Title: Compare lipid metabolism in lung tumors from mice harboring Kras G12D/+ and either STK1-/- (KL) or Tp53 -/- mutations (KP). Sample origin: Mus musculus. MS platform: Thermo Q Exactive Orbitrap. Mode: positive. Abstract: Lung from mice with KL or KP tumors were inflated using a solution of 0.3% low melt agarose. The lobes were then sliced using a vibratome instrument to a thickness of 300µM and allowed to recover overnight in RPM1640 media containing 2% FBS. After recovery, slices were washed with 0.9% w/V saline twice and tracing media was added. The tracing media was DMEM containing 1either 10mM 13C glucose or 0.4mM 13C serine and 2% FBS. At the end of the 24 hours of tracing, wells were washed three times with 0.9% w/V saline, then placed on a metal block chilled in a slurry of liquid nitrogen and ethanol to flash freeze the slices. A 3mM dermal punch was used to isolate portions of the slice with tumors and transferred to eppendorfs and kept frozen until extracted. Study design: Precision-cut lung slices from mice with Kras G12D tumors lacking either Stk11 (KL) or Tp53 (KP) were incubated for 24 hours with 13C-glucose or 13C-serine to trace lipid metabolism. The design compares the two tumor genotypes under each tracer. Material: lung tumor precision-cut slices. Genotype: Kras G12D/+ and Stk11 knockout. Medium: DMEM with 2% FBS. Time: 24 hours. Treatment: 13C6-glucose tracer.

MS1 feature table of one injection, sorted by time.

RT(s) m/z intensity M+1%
670 785.621 1.4e6 -
670 585.545 1.3e6 -
670 729.605 3.5e6 54
670 723.585 3.4e6 48
670 1421.081 3.1e6 -
670 1382.022 2.7e6 94
670 782.612 2.4e6 57
670 727.598 2.4e6 -
670 659.512 2.3e6 55
670 1230.776 2.2e6 -
670 1612.090 2.1e6 77
670 1042.738 1.3e6 -
670 1425.095 1.2e6 -
671 1467.095 2.3e6 104
671 1405.074 2.3e6 -
671 1417.067 2.3e6 110
671 726.504 7.1e6 42
671 731.613 2.9e6 39
671 728.602 2.1e6 -
671 694.562 1.1e6 -
672 1660.090 3.4e6 103
672 1422.085 2.6e6 97
672 1415.061 1.8e6 87
672 587.540 1.5e6 -
673 677.559 1.1e7 42
673 565.519 2.8e6 -
673 1615.080 1.9e6 129
673 777.575 1.9e6 -
673 933.546 1.3e6 -
673 1636.089 3.8e6 96
673 774.564 2.7e6 -
673 1591.080 2.5e6 111
673 931.842 1.8e6 -
673 765.536 1.6e6 -
674 662.476 8.3e6 43
674 891.578 7.7e6 -
674 722.581 3.9e6 -
674 646.598 1.3e6 -
674 847.569 1.2e6 -
674 654.544 7.6e6 53
674 732.534 6.6e6 -
674 806.554 3.1e6 -
674 855.562 1.6e6 62
674 665.486 1.3e6 -
675 1432.038 7.0e6 101
675 1479.063 6.7e6 79
675 1503.064 3.4e6 -
675 1477.048 2.9e6 78
675 925.805 2.8e6 -
675 1750.122 2.1e6 152
675 642.585 1.7e6 -
675 738.555 1.7e6 -
675 1650.088 1.5e6 80
675 736.550 1.4e6 -
676 852.553 5.6e6 58
676 1774.122 4.6e6 111
676 883.601 3.6e6 45
676 743.572 3.6e6 51
676 741.565 3.4e6 -
676 742.568 2.7e6 -
676 1662.102 2.3e6 77
676 734.569 1.9e6 57
676 644.592 1.6e6 -
676 913.620 1.5e6 63
676 639.575 1.4e6 -
676 1791.148 1.3e6 -
676 866.574 3.8e6 60
676 892.580 3.5e6 59
676 909.546 3.4e6 53
676 620.566 3.3e6 46
676 583.324 1.7e6 -
676 822.563 1.6e6 -
676 641.582 1.4e6 -
676 772.548 1.4e6 -
676 830.556 1.3e6 -
676 750.504 1.2e6 74
677 865.570 3.8e6 -
677 675.590 2.8e6 43
677 740.562 2.7e6 -
677 633.554 2.7e6 -
677 1456.038 2.3e6 84
677 809.606 2.1e6 56
677 1439.070 1.9e6 -
677 643.588 1.7e6 -
677 737.552 1.7e6 -
677 827.664 1.7e6 55
677 1527.063 1.5e6 71
677 916.631 1.2e6 -
677 693.601 5.6e6 35
677 1699.101 2.5e6 122
678 828.554 5.6e6 44
678 791.582 4.6e6 -
678 1723.101 2.9e6 82
678 805.572 1.4e6 -
678 1434.053 1.2e7 106
678 1458.053 1.0e7 93
678 766.538 3.5e6 -
678 787.567 3.1e6 -
678 788.570 2.8e6 -
678 831.562 2.3e6 64
678 710.583 1.9e6 -
678 1556.081 1.8e6 86
678 776.578 1.3e6 -
678 1675.099 1.3e6 100
678 841.559 1.2e6 -
679 846.595 4.7e6 30
679 1482.054 3.6e6 92
679 789.573 3.5e6 69
679 698.542 3.1e6 -
679 785.560 2.9e6 -
679 1438.067 2.5e6 -
679 1470.054 2.4e6 69
679 712.590 1.4e6 -
679 800.520 1.3e6 -
679 1508.068 1.3e7 92
679 823.548 8.2e6 47
679 727.576 7.6e6 57
679 700.550 5.3e6 -
679 786.563 2.9e6 -
679 1617.094 2.4e6 92
679 1396.038 2.3e6 71
679 686.477 2.1e6 -
679 743.541 1.8e6 -
679 1518.074 1.3e6 -
679 1701.108 1.3e6 100
679 1420.036 1.2e6 -
680 1422.054 1.0e7 108
680 1505.079 6.7e6 -
680 705.565 6.2e6 60
680 707.573 5.1e6 39
680 1436.060 5.0e6 -
680 699.547 4.0e6 -
680 1553.079 3.4e6 112
680 795.583 2.4e6 -
680 1427.071 1.8e6 -
680 1648.079 1.8e6 97
680 538.519 1.6e6 -
680 713.593 1.4e6 -
680 858.525 1.3e6 -
680 1641.099 1.2e6 81
680 1624.081 1.2e6 116
680 803.562 1.1e6 -
680 799.548 1.1e7 59
680 762.564 3.8e6 -
680 844.614 3.4e6 41
680 1446.054 3.3e6 -
680 1566.075 2.7e6 -
680 1587.085 2.1e6 108
680 767.541 1.8e6 -
680 1026.694 1.5e6 71
680 520.509 1.5e6 48
680 689.543 1.4e6 -
680 1600.079 1.3e6 -
681 662.512 9.4e6 40
681 607.548 6.6e6 52
681 819.584 5.0e6 -
681 769.589 4.4e6 40
681 761.561 3.6e6 -
681 620.592 1.7e6 -
681 1493.100 1.2e6 107
681 765.575 5.8e6 69
681 798.594 5.3e6 52
681 763.567 5.2e6 77
681 1529.080 4.8e6 94
681 802.557 2.8e6 -
681 1426.067 2.8e6 -
681 840.557 2.0e6 -
681 1568.085 1.6e6 52
681 797.531 1.5e6 -
681 874.665 1.3e6 -
682 531.408 4.5e6 50
682 822.595 4.3e6 46
682 1542.074 3.3e6 107
682 1447.057 3.0e6 -
682 1474.116 2.5e6 87
682 656.561 2.1e6 -
682 1611.085 1.6e6 -
682 1589.092 1.4e6 -
682 1601.084 1.3e6 -
682 1392.043 1.3e6 -
682 737.561 1.0e7 73
682 930.607 7.5e6 -
682 1506.085 6.0e6 47
682 838.596 2.4e6 62
682 1477.126 1.7e6 57
682 695.485 1.3e6 -
683 736.557 8.5e6 -
683 736.491 6.1e6 40
683 913.580 5.8e6 57
683 739.500 2.6e6 37
683 1567.080 2.3e6 -
683 820.587 2.2e6 -
683 776.522 1.9e6 -
683 796.589 1.5e6 -
683 782.571 1.4e6 -
683 653.551 1.2e7 42
683 752.520 8.4e6 -
683 747.595 6.9e6 35
683 738.543 4.9e6 -
683 742.537 4.6e6 -
683 791.553 2.9e6 -
683 674.561 2.5e6 -
683 676.567 2.3e6 58
683 933.617 1.7e6 67
683 932.613 1.6e6 -
683 736.585 1.4e6 -
683 657.235 1.3e6 -
683 1418.060 1.1e6 -
684 753.574 8.0e6 -
684 1394.059 5.5e6 103
684 1558.084 2.8e6 77
684 675.565 2.1e6 -
684 1476.123 1.9e6 -
684 526.293 1.6e6 -
684 1419.024 1.2e6 -
684 694.480 2.4e6 -
684 724.529 1.2e6 -
684 725.535 1.2e6 -
684 620.465 1.2e6 -
684 547.472 1.1e6 -
685 691.501 6.5e6 41
685 715.502 5.8e6 45
685 814.595 5.5e6 54
685 554.514 3.5e6 -
685 715.575 3.0e6 -
685 668.542 2.8e6 28
685 796.550 2.3e6 54
685 824.580 2.1e6 -
685 743.543 2.0e6 -
685 614.559 1.8e6 -
685 594.545 1.5e6 -
685 817.606 1.4e6 70
685 591.535 6.7e6 36
685 753.524 3.9e6 -
685 785.606 2.6e6 38
685 672.555 2.5e6 50
685 739.546 2.3e6 -
685 834.526 1.8e6 56
685 1418.021 1.5e6 -
685 790.594 1.4e6 -
685 1468.072 1.4e6 111
685 932.846 1.3e6 -
685 860.806 1.3e6 -
686 873.585 4.0e6 61
686 850.559 1.5e6 -
686 766.595 1.5e6 -
686 858.754 1.3e6 -
687 1448.069 1.1e7 95
687 596.566 8.7e6 41
687 842.591 3.9e6 46
687 1608.101 3.7e6 85
687 613.556 3.5e6 -
687 826.536 3.3e6 50
687 790.574 2.6e6 -
687 929.836 1.8e6 -
687 540.535 1.5e6 -
687 502.293 1.3e6 -
687 563.540 1.3e6 -
687 1522.084 4.6e6 100
687 746.534 2.5e6 -
687 555.517 1.3e6 -
687 1472.068 1.1e6 128
688 1510.085 1.2e7 106
688 906.607 9.1e6 -
688 889.580 8.0e6 63
688 1584.100 5.1e6 102
688 772.548 3.2e6 47
688 632.560 3.2e6 47
688 729.575 1.8e6 -
688 909.617 1.8e6 42
688 741.543 1.6e6 -
688 818.592 1.3e6 -
688 1255.789 2.2e6 69
688 825.564 2.1e6 76
688 646.582 2.0e6 46
688 748.550 1.8e6 55
688 516.426 1.5e6 -
688 696.497 1.4e6 -
689 765.516 1.2e7 44
689 1560.101 9.9e6 119
689 1488.091 9.0e6 -
689 691.575 3.2e6 34
689 802.535 2.8e6 49
689 764.558 1.3e6 -
689 835.621 1.2e6 -
689 1474.085 1.3e7 86
689 1498.086 5.7e6 115
689 1490.098 5.0e6 -
689 1518.054 1.7e6 57
689 669.517 1.2e6 -
689 733.588 1.2e6 -
690 688.528 7.6e6 41
690 897.585 3.7e6 47
690 637.556 3.0e6 61
690 1634.116 2.2e6 114
690 894.600 1.6e6 -
690 1507.121 5.3e6 105
690 1466.080 2.4e6 -
690 1495.051 1.2e6 -
691 1581.137 3.1e6 97
691 676.491 1.3e6 -
691 741.516 1.0e7 41
691 715.614 9.0e6 52
691 712.527 7.0e6 52
691 1393.111 6.7e6 88
691 711.600 4.8e6 55
691 1441.076 4.1e6 108
691 709.595 3.6e6 47
691 681.524 2.7e6 -
691 864.640 2.7e6 34
691 1610.111 2.2e6 73
691 1482.113 1.2e6 -
692 713.608 7.1e6 49
692 1557.138 5.6e6 102
692 719.627 2.9e6 -
692 1457.106 1.9e6 72
692 646.481 1.5e6 -
692 729.661 1.3e6 -
692 857.580 1.0e7 58
692 717.515 4.3e6 -
692 727.654 1.5e6 -
692 776.580 1.1e6 -
693 792.554 1.1e7 54
693 1424.068 4.8e6 87
693 1417.134 4.2e6 87
693 1426.164 3.4e6 -
693 1533.138 3.2e6 105
693 1436.197 3.2e6 -
693 582.545 2.9e6 -
693 1472.118 2.1e6 -
693 1419.140 5.2e6 115
693 1396.075 4.7e6 82
693 579.535 2.5e6 -
693 1430.177 2.2e6 87
693 1428.170 1.7e6 -
693 762.543 1.7e6 52
693 1420.037 1.4e6 -
694 1436.070 1.1e7 98
694 661.528 4.4e6 -
694 835.586 1.2e6 -
694 1447.048 1.1e6 -
694 700.574 3.2e6 -
694 1501.136 2.3e6 60
694 1496.122 2.2e6 -
694 1498.128 1.5e6 126
695 1450.196 2.7e6 75
696 736.638 7.7e6 -
696 662.531 2.2e6 -
696 865.579 1.5e6 -
696 701.577 1.3e6 -
696 1452.204 2.1e6 81
696 1367.059 1.3e6 -
696 688.582 1.3e6 -
697 737.641 1.1e7 -
697 833.579 6.8e6 52
697 1449.193 3.5e6 -
697 520.509 1.7e6 -
697 1474.084 3.5e6 90
698 728.519 1.2e7 44
698 738.541 4.7e6 -
698 1470.089 3.5e6 124
698 769.605 1.6e6 -
698 815.533 1.2e6 -
699 1512.100 1.2e7 84
699 1450.084 7.4e6 99
699 714.543 6.0e6 40
699 766.595 3.8e6 -
699 771.564 3.3e6 -
699 880.585 2.6e6 55
699 1444.038 2.6e6 87
699 812.522 2.3e6 79
699 610.567 1.7e6 -
699 1504.150 1.5e6 70
699 720.496 1.2e7 49
699 664.491 1.1e7 51
699 788.522 7.6e6 50
699 608.561 5.5e6 44
699 670.481 5.0e6 37
699 741.517 3.9e6 -
699 667.501 3.7e6 52
699 777.564 3.3e6 63
699 655.566 2.9e6 48
699 815.563 2.8e6 -
699 1483.094 2.5e6 108
699 1426.029 2.5e6 -
699 822.746 1.9e6 -
699 736.584 1.8e6 -
699 932.622 1.8e6 -
699 895.758 1.5e6 -
699 915.596 1.5e6 -
699 771.605 1.2e6 -
700 738.646 1.3e7 48
700 794.590 7.3e6 48
700 678.543 6.9e6 36
700 747.563 5.9e6 37
700 812.543 5.1e6 -
700 704.523 4.1e6 -
700 641.303 3.5e6 -
700 1496.095 3.3e6 72
700 791.533 2.8e6 45
